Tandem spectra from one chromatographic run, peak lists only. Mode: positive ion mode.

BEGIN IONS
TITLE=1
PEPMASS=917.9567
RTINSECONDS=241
143.0681 671
217.0777 771
251.0809 657
371.2269 671
496.2652 999
524.6375 685
586.8690 799
668.9438 757
734.7753 728
737.7256 699
754.7328 814
762.3976 899
763.3474 657
778.3757 942
792.8452 757
797.8962 657
821.6650 814
834.4668 799
END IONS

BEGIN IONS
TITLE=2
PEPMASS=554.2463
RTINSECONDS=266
126.0240 167
131.0877 89
133.0912 90
159.1175 93
208.0647 113
235.1151 83
298.1939 86
396.0993 90
462.2635 113
473.1889 92
484.2565 88
500.2286 89
501.7396 110
517.2007 93
519.2308 90
536.2401 304
538.2219 129
554.2454 999
END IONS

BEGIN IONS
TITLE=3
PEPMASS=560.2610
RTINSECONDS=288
104.0573 118
107.0881 106
148.0052 106
152.0685 100
160.0085 104
173.1020 109
195.1005 109
199.1079 124
199.1304 100
208.0614 96
225.1460 102
249.9599 111
361.7011 127
373.0778 100
389.0172 107
543.4091 104
558.2199 106
560.2625 999
END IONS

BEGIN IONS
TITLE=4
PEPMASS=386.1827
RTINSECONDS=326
93.0719 89
124.9970 103
131.0100 97
135.1144 171
147.1213 105
154.9427 81
157.1003 97
162.0114 79
165.0055 79
165.0566 98
217.1686 87
225.0389 81
233.1916 999
234.2227 110
249.8817 103
281.1942 84
321.0974 93
348.1752 81
END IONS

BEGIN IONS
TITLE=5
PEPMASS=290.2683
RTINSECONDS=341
88.0788 323
118.0881 297
121.0309 134
124.0608 139
151.0553 165
166.0949 125
202.1035 141
210.2272 172
213.9342 134
242.2174 165
242.2492 999
243.2522 216
244.8697 139
251.1241 137
271.2141 127
271.2894 156
272.2627 244
290.2694 182
END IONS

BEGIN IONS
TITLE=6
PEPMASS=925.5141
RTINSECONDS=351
81.0769 229
104.1103 135
125.0617 141
147.1167 146
173.0973 141
215.1022 137
302.1442 132
337.2733 999
338.2616 126
338.2878 184
348.1757 132
355.2412 130
387.2872 126
438.1586 137
603.3215 166
615.0031 186
922.0089 927
923.0059 296
END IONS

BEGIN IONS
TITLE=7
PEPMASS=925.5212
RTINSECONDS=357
151.8822 150
337.2701 999
338.2773 285
373.1890 98
385.1882 96
438.7442 94
474.2954 121
508.9821 100
530.2232 96
595.2467 103
637.1489 98
741.7020 109
742.9314 105
756.7081 98
831.4058 112
922.0080 639
923.0117 180
924.0052 271
END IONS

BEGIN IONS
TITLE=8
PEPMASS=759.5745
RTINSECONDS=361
143.0251 70
164.9316 62
183.8186 66
184.0759 999
185.0782 92
186.0812 115
201.1104 85
228.1389 54
270.9332 52
303.1642 69
390.2932 56
402.2352 54
413.1441 62
565.0908 60
574.0428 62
641.4476 63
739.0317 54
759.5639 74
END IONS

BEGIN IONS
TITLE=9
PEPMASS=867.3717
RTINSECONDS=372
142.9516 42
181.1123 49
220.1136 44
288.1506 42
306.1833 42
324.7667 48
385.2715 99
428.2460 42
437.1942 154
453.1673 999
453.9523 58
454.1699 221
455.1692 181
456.1774 58
571.3226 47
590.3558 59
663.6432 57
822.4344 42
END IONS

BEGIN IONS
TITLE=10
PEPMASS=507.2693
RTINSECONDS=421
74.0486 122
130.0634 155
131.0878 134
147.0565 128
184.0736 999
195.0067 360
207.0253 117
237.1099 119
239.2492 142
245.0820 115
269.0434 195
283.2184 124
291.1988 126
293.2036 199
313.2737 432
323.1709 122
336.2582 132
507.2675 247
END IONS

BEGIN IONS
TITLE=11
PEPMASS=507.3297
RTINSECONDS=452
95.0905 86
98.9848 87
109.1062 98
136.0680 87
142.0638 107
195.0115 112
222.1142 96
252.8568 102
262.0968 96
294.2217 96
332.0498 98
341.2149 115
342.3173 90
352.0993 92
367.3176 190
441.2509 105
461.2695 98
507.3304 999
END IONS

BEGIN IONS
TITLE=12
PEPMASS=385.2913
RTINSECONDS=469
79.0617 163
95.1060 129
99.0857 175
107.0902 188
125.0192 129
140.0735 135
184.0826 147
195.1118 131
227.1040 129
234.0462 158
255.1186 129
271.1489 129
311.2222 135
324.3264 211
326.3692 154
328.2248 165
383.3027 138
385.2922 999
END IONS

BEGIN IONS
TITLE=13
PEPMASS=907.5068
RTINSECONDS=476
107.0903 84
337.2726 999
338.2767 374
339.2849 84
465.8832 95
473.2633 95
502.0108 86
503.5664 94
505.3248 87
559.1991 84
627.5474 86
629.5508 92
647.5129 86
654.2681 89
679.3214 87
806.5548 124
807.5602 153
812.5239 132
END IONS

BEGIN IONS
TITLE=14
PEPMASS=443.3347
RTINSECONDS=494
111.0826 94
123.0466 118
135.1263 118
136.0771 206
140.0692 110
150.1387 98
159.0801 100
161.1325 106
164.9345 112
165.0570 94
171.1182 138
173.1445 98
177.0954 122
231.0670 118
272.1325 108
294.1406 112
384.1917 110
443.3340 999
END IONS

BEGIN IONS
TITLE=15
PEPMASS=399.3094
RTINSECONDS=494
114.0923 140
137.1370 167
181.1525 130
183.0650 118
184.0723 126
191.1977 122
204.0332 134
245.2316 114
255.2061 126
281.0983 147
296.3049 120
311.3013 175
322.2355 118
322.2890 140
333.2361 128
337.1980 126
397.3273 118
399.3103 999
END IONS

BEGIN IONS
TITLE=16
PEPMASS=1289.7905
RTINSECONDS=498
186.0894 56
204.0881 134
234.0523 47
234.2500 50
282.1751 49
308.0254 53
342.0966 49
366.1385 999
366.2035 63
367.1419 144
368.1520 80
468.0568 46
528.2138 60
582.5368 72
692.2415 50
780.5452 130
828.5723 62
1038.5895 55
END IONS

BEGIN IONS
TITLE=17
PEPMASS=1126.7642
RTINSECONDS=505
111.0826 146
188.0687 126
202.0502 131
407.2582 167
473.1370 141
497.2392 128
645.0070 157
701.1355 128
721.4695 234
767.5316 139
780.5550 999
781.5569 565
782.5510 172
790.5255 128
799.3261 172
816.2711 167
831.5798 141
940.5211 141
END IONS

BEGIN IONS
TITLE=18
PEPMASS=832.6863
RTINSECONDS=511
80.0616 159
129.1150 142
143.0891 153
146.9910 276
184.0732 999
262.0613 140
264.2670 210
283.0238 161
337.2699 161
403.2161 155
645.5012 157
647.5112 318
648.5046 180
652.6143 639
653.6270 138
670.6323 473
671.6356 231
829.4478 138
END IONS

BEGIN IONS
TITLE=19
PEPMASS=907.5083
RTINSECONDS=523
107.0883 66
161.1297 59
184.0748 92
293.0060 71
301.2672 63
314.2754 63
337.2736 999
337.3185 64
338.2764 205
339.2775 128
473.2703 60
504.2318 58
553.2318 118
554.2743 80
666.4723 67
758.5610 114
780.5646 59
807.5658 60
END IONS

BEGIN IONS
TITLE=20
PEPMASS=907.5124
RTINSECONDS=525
97.0703 116
133.1030 101
177.1962 127
179.1889 106
249.0819 111
291.0005 122
305.9872 114
306.9858 95
337.2738 999
337.3298 147
338.2757 200
339.2796 240
473.2663 140
780.5589 119
806.5750 104
812.5203 142
822.5325 104
904.5150 116
END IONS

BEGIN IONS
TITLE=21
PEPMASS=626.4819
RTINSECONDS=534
103.0905 139
137.0598 100
152.8958 79
159.0822 81
204.0440 129
239.0908 89
246.1719 105
252.1333 101
274.1390 88
274.2805 103
281.9714 84
283.2010 103
283.2649 999
283.3081 77
290.9507 89
333.2770 86
343.2631 110
609.4614 86
END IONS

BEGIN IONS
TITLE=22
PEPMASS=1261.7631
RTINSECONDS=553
126.0575 54
177.8105 49
186.0788 112
204.0872 189
205.0910 107
283.9987 47
339.3860 46
366.1407 999
366.2090 71
367.1425 310
368.1507 108
572.5222 117
573.5250 41
725.5691 56
734.5656 45
780.5530 109
781.5580 50
END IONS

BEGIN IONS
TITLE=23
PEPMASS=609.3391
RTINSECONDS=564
81.0750 192
154.1173 186
181.0824 195
184.0682 192
184.1041 147
237.2348 153
255.2456 142
264.2637 145
315.1904 142
321.0581 178
349.1587 206
363.0750 156
375.2929 292
380.1142 156
417.3279 161
479.2266 198
591.4560 147
609.3404 999
END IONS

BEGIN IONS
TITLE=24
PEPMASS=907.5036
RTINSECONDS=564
49.9697 119
184.0772 92
273.2412 100
291.0218 97
305.9783 166
307.9904 92
337.2704 999
337.6586 92
338.2764 248
447.3766 86
537.3864 157
539.3994 96
578.1645 89
725.5616 154
725.6470 88
759.5660 134
904.4919 89
907.4968 96
END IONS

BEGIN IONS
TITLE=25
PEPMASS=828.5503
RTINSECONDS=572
86.1042 328
146.9860 379
184.0773 999
305.9804 953
306.9836 315
623.5092 197
628.5281 254
645.4811 382
650.6095 205
651.6080 300
652.6122 310
668.6138 279
669.6205 295
769.4721 622
771.4902 236
825.4792 279
826.6434 230
828.5582 669
END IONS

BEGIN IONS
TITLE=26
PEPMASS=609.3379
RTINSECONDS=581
58.9536 94
138.0603 89
159.1252 83
170.0952 106
184.0669 118
200.0803 98
221.1441 86
275.1511 85
282.3160 82
284.2605 92
311.2961 999
311.3381 89
312.2986 191
337.2031 94
364.2928 92
387.2836 107
443.3756 83
609.3358 590
END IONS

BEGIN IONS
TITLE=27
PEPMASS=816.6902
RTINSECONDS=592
184.0762 999
185.0783 130
264.2697 120
282.2805 198
300.2885 135
537.3990 177
618.6147 105
619.6152 157
636.4933 105
636.6318 462
636.6986 131
637.6313 124
654.6426 384
655.6383 179
656.6473 155
673.5197 124
757.5181 134
759.5792 118
END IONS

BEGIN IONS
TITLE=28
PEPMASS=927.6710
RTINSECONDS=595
337.2740 148
338.2760 41
413.2635 97
537.3953 999
538.3981 452
539.3986 116
END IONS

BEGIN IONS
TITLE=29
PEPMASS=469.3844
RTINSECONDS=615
95.0887 91
97.0701 110
123.1220 97
129.9160 89
133.1073 91
165.0875 110
181.1603 95
183.1456 108
184.1288 86
254.2545 118
259.9326 119
263.2021 91
330.2163 92
410.1760 89
422.2691 91
466.5355 122
467.5291 125
469.3843 999
END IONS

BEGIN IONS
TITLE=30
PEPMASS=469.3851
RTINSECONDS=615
109.1047 95
123.1217 97
149.0247 136
174.1419 111
205.0873 106
226.1972 97
233.2287 95
260.1467 99
289.3117 97
298.3513 117
403.3755 106
421.2189 115
427.3114 95
451.1219 133
466.5609 111
467.5341 160
467.6608 104
469.3839 999
END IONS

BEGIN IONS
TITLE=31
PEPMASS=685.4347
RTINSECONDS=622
167.0622 94
184.0745 133
198.1220 76
200.1275 101
205.1073 88
232.1343 106
239.0939 100
308.1474 77
347.2521 77
364.2729 76
387.1613 88
408.4660 87
475.3702 83
542.8815 104
576.3974 130
585.5055 97
683.3806 113
685.4307 999
END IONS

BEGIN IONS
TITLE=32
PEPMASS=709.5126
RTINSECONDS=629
184.0755 401
185.0813 150
439.2008 97
495.2661 778
496.2682 403
551.3287 801
552.3298 394
552.3903 92
553.3362 86
607.3896 911
607.4664 129
608.3937 433
608.5083 111
609.3959 97
663.4536 999
664.4548 492
665.4611 256
706.4895 92
END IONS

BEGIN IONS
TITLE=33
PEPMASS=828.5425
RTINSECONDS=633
124.0892 152
146.9851 101
148.0930 105
163.1006 93
165.1185 118
166.0978 999
167.0972 84
167.1223 86
168.1116 84
184.0692 140
306.0495 66
627.5330 107
647.4994 118
649.5125 333
650.5167 100
771.4948 104
773.5067 313
774.5034 81
END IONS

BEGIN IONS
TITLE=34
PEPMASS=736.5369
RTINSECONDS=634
89.1050 73
106.9296 84
120.9671 73
135.0769 68
164.0055 133
177.1128 68
184.0742 999
185.0779 131
253.1086 99
269.2201 77
318.1429 74
443.3853 69
463.2977 69
553.4346 68
575.5063 99
597.4954 87
598.4971 73
734.5623 110
END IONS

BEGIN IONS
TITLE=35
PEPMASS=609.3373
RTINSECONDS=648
177.0922 135
254.2905 151
282.3116 380
283.3178 220
295.2657 151
344.3429 180
363.1848 132
377.2477 161
395.1419 132
412.1098 161
449.4474 149
454.4890 215
477.1486 144
477.2007 146
520.5842 163
606.4447 177
607.4073 135
609.3336 999
END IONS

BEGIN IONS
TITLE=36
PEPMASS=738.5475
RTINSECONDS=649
113.0943 53
140.0738 61
175.1326 60
184.0748 247
189.1662 53
306.2758 69
331.1381 53
359.2225 51
577.5348 55
598.4926 71
600.5049 56
601.5099 51
603.5315 68
703.2850 55
720.9117 59
735.4742 85
736.1439 53
738.5493 999
END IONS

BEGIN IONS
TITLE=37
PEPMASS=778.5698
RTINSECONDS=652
146.9849 65
164.0121 76
184.0751 999
299.0604 106
355.0714 133
356.0634 94
357.0645 86
360.0284 77
371.0999 102
372.0984 79
385.2699 117
392.2895 66
415.0362 68
429.0831 106
637.5541 396
638.5554 212
721.4589 105
774.5360 79
END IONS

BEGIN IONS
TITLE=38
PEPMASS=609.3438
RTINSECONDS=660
73.0348 136
92.9039 175
155.1813 119
186.1013 145
251.1040 134
267.1266 136
269.1414 121
278.1079 134
282.3215 209
317.2924 134
323.1045 124
331.1181 126
396.2915 117
437.2252 117
565.5751 121
606.3982 132
607.3960 136
609.3429 999
END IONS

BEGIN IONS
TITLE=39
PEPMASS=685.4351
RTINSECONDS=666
117.0975 175
165.0515 159
167.0983 167
178.1255 173
195.1090 184
208.1275 149
289.1632 146
343.1527 149
343.2052 151
385.1888 167
466.3854 162
498.2855 151
553.4089 189
599.9369 162
608.8261 165
665.4302 192
681.5718 181
685.4376 999
END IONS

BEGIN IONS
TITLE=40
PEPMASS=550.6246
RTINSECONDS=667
122.0762 104
146.0958 125
165.1687 100
225.1668 113
226.2538 118
254.2876 131
255.0103 112
255.2877 102
261.0483 107
263.1904 133
282.2849 99
282.3180 222
313.1821 586
314.1835 97
345.2284 99
548.3738 134
548.8301 108
550.6266 999
END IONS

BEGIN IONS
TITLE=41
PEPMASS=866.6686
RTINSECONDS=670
117.1055 111
127.8333 100
130.1019 111
149.0348 100
175.1342 111
184.0750 100
185.0767 121
260.9270 90
289.2481 121
479.2057 119
510.2805 99
604.3815 102
625.5132 95
797.5286 99
810.3870 92
810.5817 123
819.3696 87
866.6685 999
END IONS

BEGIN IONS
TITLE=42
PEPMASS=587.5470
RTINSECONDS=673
80.9552 139
122.0940 127
210.0794 116
281.1177 111
291.2289 134
310.1363 118
321.2115 118
358.1906 123
383.2001 113
437.3222 132
438.7909 143
524.4179 146
529.4373 136
540.4299 125
541.4609 169
545.4950 148
585.4894 194
587.5435 999
END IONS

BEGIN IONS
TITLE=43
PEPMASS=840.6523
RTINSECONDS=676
139.0777 142
166.1000 148
184.0750 981
186.0754 137
192.9353 124
279.1045 142
300.2839 195
339.2847 140
351.2192 160
386.2893 120
505.2346 228
506.2348 122
646.6239 186
664.6211 155
682.7703 120
837.6488 122
838.5768 153
840.6496 999
END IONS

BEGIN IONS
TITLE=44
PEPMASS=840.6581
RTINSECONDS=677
86.1069 114
98.9873 92
184.0752 999
185.0963 91
372.7423 109
431.3958 91
664.6223 143
664.6367 105
665.6285 118
682.6373 217
683.6387 120
779.4764 107
782.5753 105
836.6039 118
837.6305 151
837.6677 135
838.4442 94
840.6556 918
END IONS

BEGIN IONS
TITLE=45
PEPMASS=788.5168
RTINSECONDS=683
107.0925 134
124.0897 296
130.1020 129
184.0763 881
185.0804 198
186.0733 116
186.1113 121
315.1947 121
319.2059 117
335.2311 117
393.1776 108
461.3003 127
504.2570 142
560.6490 121
717.1969 123
747.5063 119
784.5769 199
788.5210 999
END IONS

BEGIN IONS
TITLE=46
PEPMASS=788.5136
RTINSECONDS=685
124.0896 114
167.9820 104
178.1277 102
182.1026 88
184.0750 999
185.0751 89
185.9884 88
188.1035 105
325.2096 83
464.2831 88
522.3155 127
603.6513 98
649.5181 141
747.4781 96
784.5731 114
786.5515 82
786.5960 173
788.5186 426
END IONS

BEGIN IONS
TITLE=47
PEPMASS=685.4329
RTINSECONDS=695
111.1239 125
127.1100 114
163.1209 110
189.0942 152
265.2559 148
282.2843 152
300.3074 139
301.2865 257
346.2553 127
359.0362 148
393.7156 201
425.3156 132
573.4167 127
619.5239 127
646.3124 123
665.4587 134
683.2155 114
685.4285 999
END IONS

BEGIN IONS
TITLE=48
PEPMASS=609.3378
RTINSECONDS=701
95.0944 136
217.2708 162
222.8557 127
263.1568 146
282.3167 313
329.1550 125
333.2102 136
334.2451 134
471.3443 136
479.2881 132
485.3125 162
529.4192 127
539.5848 136
565.5566 195
591.6985 146
606.4453 148
607.3228 134
609.3413 999
END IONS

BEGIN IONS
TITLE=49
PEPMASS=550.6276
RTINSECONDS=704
83.0918 125
85.1078 123
109.1072 116
254.2891 311
264.2693 125
265.2690 96
268.2923 169
281.3075 104
282.3123 191
316.2076 96
327.3035 97
377.2633 97
465.5184 96
485.3250 108
520.5916 140
536.8126 104
547.4765 102
550.6237 999
END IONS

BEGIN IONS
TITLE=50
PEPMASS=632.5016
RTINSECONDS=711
82.9524 227
90.9801 184
139.1481 163
191.1092 207
223.1729 160
267.1182 160
309.1950 195
319.2192 166
349.3629 186
368.1109 160
369.7145 175
414.9839 172
415.3728 201
570.5135 163
629.3771 306
629.5171 399
630.3655 358
632.4967 999
END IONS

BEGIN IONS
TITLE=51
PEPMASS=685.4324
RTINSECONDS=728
107.0899 142
133.0906 106
201.2054 108
285.1369 112
311.1441 136
364.2338 116
385.2264 102
398.2844 102
407.3085 130
514.2641 106
616.5657 196
624.5112 124
639.4829 120
666.1921 134
682.7219 104
683.3708 168
683.5825 102
685.4276 999
END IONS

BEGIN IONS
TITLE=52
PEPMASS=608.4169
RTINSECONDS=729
109.0987 124
129.0922 135
133.0885 145
150.0698 169
268.3276 122
282.3161 634
283.3171 209
293.2330 145
328.1269 152
419.3030 130
521.5844 221
545.4122 119
585.3312 145
603.5829 141
605.4202 122
605.4716 122
606.6559 169
608.4193 999
END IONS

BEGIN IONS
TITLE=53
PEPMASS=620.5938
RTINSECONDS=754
118.9798 113
124.0875 123
149.1414 135
157.0903 152
162.1683 144
217.0186 123
250.2548 210
262.2516 999
263.2537 299
280.2615 267
293.1792 125
302.1852 117
339.1552 127
340.3635 119
387.3140 119
444.4509 127
463.2739 123
602.5922 184
END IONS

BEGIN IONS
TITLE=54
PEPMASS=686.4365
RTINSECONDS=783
139.0773 325
187.0768 370
197.0874 455
223.1009 382
227.0822 325
244.0672 466
307.0341 297
359.2921 331
367.1835 286
376.1816 309
421.1197 281
462.3954 286
507.2646 320
508.3576 309
559.4272 297
683.4385 281
684.8580 292
686.4395 999
END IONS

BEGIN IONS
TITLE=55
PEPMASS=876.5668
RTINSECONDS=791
146.9827 105
158.9616 149
184.0729 193
210.1220 86
415.2304 85
625.5134 123
626.5128 85
721.4643 127
749.5029 193
750.5021 115
751.4945 112
780.8477 83
781.5478 84
808.4217 84
808.5840 999
809.5806 343
810.5945 94
812.5008 92
END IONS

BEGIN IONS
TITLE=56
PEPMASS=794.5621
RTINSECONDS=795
59.9619 179
109.1052 172
184.0735 999
458.8818 174
590.7169 227
651.5483 429
652.5394 255
653.5554 161
655.5492 159
725.5593 227
726.5669 172
734.5674 242
735.5768 338
749.5369 177
780.5464 242
786.6060 250
791.5318 169
792.5481 182
END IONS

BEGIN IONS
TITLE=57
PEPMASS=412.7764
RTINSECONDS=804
86.1056 132
97.1052 126
124.0889 152
125.0060 180
163.0178 170
177.0473 126
214.9444 132
240.0291 163
319.1933 469
337.2043 999
338.2060 167
339.2046 141
340.4147 147
355.2168 205
359.2501 185
371.2659 180
380.2731 137
393.2672 130
END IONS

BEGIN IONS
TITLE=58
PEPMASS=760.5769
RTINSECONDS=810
65.0394 79
96.9270 85
125.0058 57
162.0492 55
182.9542 56
184.0756 999
185.0796 160
199.9981 70
243.0969 64
335.1719 66
389.1702 55
433.1001 62
447.7758 67
557.9865 57
597.1934 75
652.1134 68
758.5738 111
760.5779 75
END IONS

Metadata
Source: Mus musculus
Acquired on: maXis
Sample: health: healthy; sex: female; method: extraction ethanol-water (9:1); C18 positive ESI; genotype: germ free; extract: ethanol-water (9:1)
Project: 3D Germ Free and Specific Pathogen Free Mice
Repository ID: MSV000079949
